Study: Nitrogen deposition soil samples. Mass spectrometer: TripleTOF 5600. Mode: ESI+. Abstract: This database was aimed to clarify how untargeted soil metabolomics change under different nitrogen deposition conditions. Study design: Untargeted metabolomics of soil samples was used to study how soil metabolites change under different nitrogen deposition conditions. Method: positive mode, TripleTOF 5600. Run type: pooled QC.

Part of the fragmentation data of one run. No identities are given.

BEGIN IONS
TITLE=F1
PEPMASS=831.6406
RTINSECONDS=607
195.037 19
241.227 13
355.367 11
462.323 7
614.390 6
619.611 100
637.626 76
734.560 9
795.687 16
813.603 35
END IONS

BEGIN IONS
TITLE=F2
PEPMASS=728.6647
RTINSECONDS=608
384.325 30
401.349 19
665.596 100
683.606 33
705.584 41
END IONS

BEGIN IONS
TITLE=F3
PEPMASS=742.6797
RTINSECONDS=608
355.303 8
382.391 4
384.325 45
401.355 33
647.637 6
665.558 8
665.594 100
683.612 36
706.584 7
724.627 5
END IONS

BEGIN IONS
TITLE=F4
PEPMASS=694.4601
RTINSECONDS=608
364.351 23
381.380 100
461.360 28
621.361 20
645.638 30
659.543 31
659.632 25
676.562 29
676.650 29
677.424 44
END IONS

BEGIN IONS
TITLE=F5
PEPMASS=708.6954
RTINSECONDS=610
364.346 5
364.366 6
381.383 25
645.483 4
645.628 100
663.640 51
705.579 37
705.628 7
END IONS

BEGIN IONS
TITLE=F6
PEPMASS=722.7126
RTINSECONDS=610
100.115 9
364.357 15
381.385 50
645.629 99
645.653 24
663.644 100
687.547 25
704.580 11
705.459 11
708.606 35
END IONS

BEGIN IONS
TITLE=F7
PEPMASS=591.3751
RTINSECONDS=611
116.967 16
134.980 5
173.079 6
195.036 100
261.219 6
313.270 7
395.357 6
573.497 13
574.274 13
574.405 6
END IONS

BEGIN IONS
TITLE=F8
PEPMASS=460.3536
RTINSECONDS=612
93.069 6
121.066 19
297.198 4
381.292 17
419.329 100
END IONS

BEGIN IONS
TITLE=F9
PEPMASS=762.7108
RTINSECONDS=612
109.101 5
121.064 22
147.080 4
179.179 4
257.186 6
397.345 100
645.632 13
667.583 5
667.604 14
703.611 6
END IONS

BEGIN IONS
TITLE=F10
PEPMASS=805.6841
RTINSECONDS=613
83.086 21
121.064 30
135.077 7
257.191 9
263.276 8
275.269 10
325.259 11
397.346 88
409.345 100
410.344 8
END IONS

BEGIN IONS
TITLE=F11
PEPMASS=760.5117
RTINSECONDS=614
384.326 28
401.351 30
665.593 100
681.477 7
683.609 11
701.614 48
760.517 7
END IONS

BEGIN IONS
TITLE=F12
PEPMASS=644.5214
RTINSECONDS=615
165.090 73
181.120 15
205.120 8
385.237 7
427.353 9
429.371 20
591.491 7
608.463 7
609.479 100
626.586 8
END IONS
